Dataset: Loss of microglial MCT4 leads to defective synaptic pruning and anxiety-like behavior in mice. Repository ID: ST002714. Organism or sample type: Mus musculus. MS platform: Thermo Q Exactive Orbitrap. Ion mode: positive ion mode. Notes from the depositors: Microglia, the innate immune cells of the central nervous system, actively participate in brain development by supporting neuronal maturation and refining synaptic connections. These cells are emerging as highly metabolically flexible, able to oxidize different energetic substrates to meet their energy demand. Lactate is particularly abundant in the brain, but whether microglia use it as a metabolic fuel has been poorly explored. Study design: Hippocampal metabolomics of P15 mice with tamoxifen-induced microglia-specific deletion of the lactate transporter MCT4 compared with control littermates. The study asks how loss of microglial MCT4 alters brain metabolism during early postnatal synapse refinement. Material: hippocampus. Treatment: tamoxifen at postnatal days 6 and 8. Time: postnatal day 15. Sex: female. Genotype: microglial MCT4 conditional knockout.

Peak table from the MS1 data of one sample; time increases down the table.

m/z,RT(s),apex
341.924,36,8.2e4
106.038,36,8.1e4
92.043,36,8.1e4
98.035,36,7.6e4
159.017,36,7.5e4
171.044,36,7.5e4
182.962,36,6.9e4
172.483,36,6.7e4
182.033,36,6.7e4
190.979,36,2.7e5
109.076,36,2.2e5
183.986,36,1.6e5
90.007,36,1.6e5
91.006,36,1.1e5
144.957,36,9.7e4
159.150,36,8.3e4
225.996,36,7.2e4
167.964,36,7.1e4
86.097,36,6.0e4
98.961,36,5.3e4
149.953,36,1.4e5
192.977,36,1.3e5
102.091,36,1.1e5
194.975,36,9.4e4
174.161,36,8.9e4
112.520,36,6.5e4
133.097,37,6.8e5
121.069,37,5.9e5
298.097,37,5.8e5
227.115,37,5.7e5
129.102,37,4.4e5
112.555,37,4.3e5
247.038,37,4.0e5
116.071,37,4.0e5
198.088,37,3.9e5
200.076,37,2.5e5
325.161,37,2.4e5
114.562,37,1.9e5
67.055,37,1.7e5
224.103,37,1.4e5
298.187,37,1.0e5
182.056,37,9.4e4
136.062,37,8.8e4
110.071,37,7.1e5
161.129,37,6.9e5
188.176,37,4.4e5
246.181,37,3.2e5
220.935,37,2.1e5
229.155,37,1.9e5
241.129,37,1.9e5
209.946,37,1.8e5
204.957,37,1.7e5
157.074,37,1.4e5
320.869,37,6.9e5
304.895,37,5.1e5
200.041,37,5.1e5
236.907,37,2.7e5
456.844,37,2.6e5
372.882,37,2.4e5
252.882,37,1.9e5
196.878,37,1.2e5
530.849,38,6.1e5
223.025,38,5.9e5
446.888,38,5.2e5
205.155,38,5.0e5
336.843,38,4.9e5
598.837,38,3.5e5
194.033,38,3.5e5
388.856,38,3.1e5
472.818,38,3.1e5
404.830,38,3.0e5
197.101,38,2.9e5
268.855,38,2.6e5
514.875,38,2.4e5
488.791,38,2.2e5
367.964,38,2.0e5
294.939,38,1.9e5
362.927,38,1.7e5
540.805,38,1.6e5
524.831,38,1.5e5
374.974,38,1.5e5
284.002,38,1.4e5
608.793,38,1.2e5
65.061,38,1.2e5
284.137,38,1.1e5
244.924,38,5.4e5
374.809,38,4.6e5
231.989,38,4.2e5
213.075,38,3.8e5
235.057,38,3.5e5
86.909,38,3.4e5
352.816,38,3.2e5
201.089,38,3.2e5
108.949,38,3.2e5
126.921,38,2.3e5
464.860,38,2.2e5
105.042,38,9.4e4
120.966,39,3.9e5
72.068,39,2.0e5
399.145,39,7.1e5
310.974,39,7.0e5
223.075,39,6.9e5
105.104,39,6.3e5
170.093,39,5.4e5
473.945,39,5.1e5
254.019,39,5.0e5
419.088,39,4.4e5
457.971,39,4.4e5
451.994,39,4.2e5
238.045,39,4.0e5
295.000,39,3.4e5
224.027,39,3.1e5
436.019,39,2.9e5
150.113,39,2.8e5
331.070,39,7.0e5
231.065,39,6.8e5
288.992,39,6.8e5
430.012,39,6.3e5
80.050,39,5.3e5
451.964,39,5.0e5
304.997,39,4.9e5
347.044,39,4.4e5
68.050,39,4.4e5
105.068,39,4.2e5
525.043,39,3.8e5
277.139,39,3.1e5
270.010,39,3.0e5
538.125,39,1.9e5
376.051,40,7.0e5
108.011,40,7.0e5
773.133,40,6.8e5
132.520,40,6.6e5
501.066,40,6.4e5
140.506,40,6.3e5
123.515,40,6.1e5
74.024,40,5.9e5
642.085,40,5.8e5
215.070,40,5.6e5
294.129,40,5.6e5
811.033,40,4.9e5
127.021,40,4.6e5
789.082,40,4.4e5
85.029,40,4.2e5
561.061,40,4.0e5
245.080,40,3.9e5
325.093,40,3.9e5
545.086,40,3.8e5
253.032,40,3.7e5
288.984,40,3.6e5
272.091,40,3.3e5
309.088,40,3.2e5
243.074,40,2.6e5
82.065,40,2.3e5
680.040,40,2.0e5
539.108,40,6.6e5
427.095,40,6.6e5
345.983,40,6.1e5
165.509,40,5.2e5
295.057,40,5.0e5
144.028,40,4.1e5
167.049,40,4.0e5
449.074,40,3.3e5
246.022,40,2.7e5
75.055,40,2.6e5
223.006,40,1.8e5
115.050,40,6.7e5
420.015,40,6.3e5
420.072,40,5.8e5
315.142,40,5.5e5
326.994,40,5.1e5
283.045,40,5.0e5
261.994,40,4.9e5
204.995,40,4.6e5
201.019,40,4.2e5
279.048,40,4.2e5
330.010,40,3.8e5
452.009,40,3.5e5
207.998,40,3.2e5
346.041,40,3.2e5
235.093,40,2.9e5
445.975,40,2.3e5
223.972,40,2.2e5
205.068,40,2.0e5
447.067,40,1.8e5
87.055,40,4.2e5
193.033,40,3.6e5
121.012,40,2.9e5
144.066,41,7.0e5
664.117,41,6.7e5
274.092,41,4.1e5
201.991,41,2.8e5
320.960,41,1.8e5
141.066,41,5.4e5
140.507,41,4.7e5
292.103,41,2.9e5
318.945,41,2.2e5
100.029,41,1.3e5
325.043,41,6.5e5
75.100,41,6.3e5
386.026,41,5.5e5
347.025,41,3.8e5
362.999,41,1.8e5
243.027,41,1.2e5
474.069,42,6.0e5
174.088,42,3.5e5
231.098,42,3.3e5
496.108,42,3.1e5
233.059,42,7.2e5
199.022,42,6.8e5
307.083,42,6.6e5
245.077,42,6.3e5
76.021,42,6.3e5
233.113,42,6.2e5
231.170,42,5.5e5
217.130,42,5.5e5
95.013,42,5.4e5
166.073,42,4.9e5
148.097,42,4.4e5
282.120,42,4.3e5
449.110,42,4.3e5
85.028,42,4.3e5
265.085,42,4.2e5
137.516,42,4.1e5
189.040,42,3.9e5
400.157,42,3.8e5
242.087,42,3.8e5
163.054,42,3.8e5
245.161,42,3.7e5
524.103,42,3.4e5
459.987,42,3.4e5
224.128,42,3.2e5
290.135,42,3.1e5
193.068,42,3.1e5
77.021,42,2.9e5
144.102,42,2.9e5
124.053,42,2.8e5
162.022,42,2.8e5
187.108,42,2.6e5
490.074,42,2.6e5
406.007,42,2.4e5
76.020,42,2.4e5
697.101,42,2.2e5
84.081,42,2.1e5
189.087,42,1.9e5
267.059,42,1.9e5
387.011,42,6.0e5
305.098,42,6.0e5
147.044,42,5.5e5
195.521,42,4.8e5
277.032,42,4.0e5
175.002,42,3.9e5
262.165,42,3.9e5
256.103,42,3.3e5
327.080,42,3.2e5
213.124,42,3.1e5
354.989,42,3.1e5
261.539,42,3.0e5
487.025,42,2.8e5
362.010,42,2.8e5
196.013,42,2.7e5
390.034,42,2.4e5
214.995,42,2.1e5
208.133,42,1.9e5
113.023,42,1.8e5
166.015,42,1.7e5
236.030,42,1.6e5
155.974,42,1.4e5
153.139,43,7.2e5
157.010,43,5.3e5
177.523,43,4.1e5
260.992,43,3.9e5
97.028,43,3.8e5
235.993,43,3.7e5
261.037,43,2.5e5
221.004,43,2.4e5
367.150,43,2.3e5
236.977,43,2.2e5
405.023,43,2.1e5
369.962,43,2.1e5
389.050,43,1.9e5
151.938,43,1.9e5
352.055,43,1.8e5
195.029,43,1.8e5
397.987,43,1.7e5
149.526,43,1.5e5
169.537,43,1.3e5
84.058,43,1.2e5
213.983,43,5.3e5
265.951,43,4.0e5
153.066,43,2.3e5
253.008,43,2.2e5
113.000,43,2.0e5
284.134,43,1.9e5
306.978,43,1.8e5
312.963,43,1.5e5
234.539,43,1.3e5
302.018,43,1.1e5
229.907,43,2.6e5
237.956,43,1.7e5
80.948,43,1.0e5
149.941,44,4.8e5
283.019,44,2.5e5
163.956,44,2.1e5
170.961,44,1.9e5
90.008,44,1.7e5
133.927,44,1.7e5
215.980,44,1.7e5
140.523,44,1.2e5
270.933,44,1.0e5
157.512,44,7.4e4
73.065,44,7.1e4
231.904,44,5.9e4
104.964,44,3.0e5
95.031,44,1.7e5
131.011,44,1.3e5
110.016,44,1.2e5
128.981,44,9.6e4
177.007,45,7.7e4
106.023,45,2.2e5
223.964,45,1.6e5
95.044,45,8.3e4
142.948,45,3.3e5
123.050,45,2.4e5
160.006,45,2.2e5
173.079,45,1.9e5
368.978,45,1.8e5
209.984,45,1.8e5
353.006,45,1.4e5
85.076,45,1.2e5
190.029,45,1.1e5
76.076,45,1.0e5
349.934,45,9.0e4
130.534,45,8.9e4
108.023,45,8.1e4
148.509,45,8.0e4
83.517,45,8.0e4
93.034,45,7.5e4
151.097,45,6.9e4
136.990,45,6.8e4
210.009,45,6.5e4
123.058,46,6.9e5
173.985,46,6.6e5
88.076,46,6.3e5
134.040,46,5.7e5
195.968,46,5.4e5
86.026,46,4.7e5
126.537,46,4.5e5
177.958,46,3.9e5
106.539,46,3.5e5
158.013,46,3.3e5
291.907,46,3.0e5
112.007,46,2.5e5
123.061,46,2.4e5
225.956,46,2.4e5
90.009,46,2.3e5
97.969,46,2.3e5
232.961,46,2.0e5
168.017,46,1.8e5
193.029,46,1.7e5
311.979,46,1.6e5
140.996,46,1.5e5
177.534,46,1.4e5
162.034,46,1.3e5
202.485,46,1.3e5
275.935,46,1.3e5
153.034,46,1.2e5
125.060,46,1.1e5
183.986,46,1.1e5
242.525,46,1.1e5
122.974,46,1.0e5
131.534,46,9.8e4
98.036,46,9.8e4
283.962,46,9.7e4
267.989,46,9.0e4
210.471,46,9.0e4
140.022,46,8.7e4
182.977,46,8.2e4
419.989,46,7.6e4
207.986,46,7.4e4
242.536,46,6.6e4
214.026,46,6.1e4
191.935,46,5.5e4
134.997,46,5.5e4
163.133,46,4.1e5
130.018,46,2.3e5
110.016,46,1.6e5
110.017,46,1.6e5
332.934,46,1.3e5
176.499,46,1.1e5
106.520,46,9.4e4
118.979,46,9.4e4
484.978,46,8.6e4
182.979,46,7.5e4
252.944,46,7.2e4
264.990,46,7.0e4
445.003,46,6.7e4
280.962,46,5.8e4
130.509,46,2.9e5
239.936,46,2.6e5
152.057,46,2.0e5
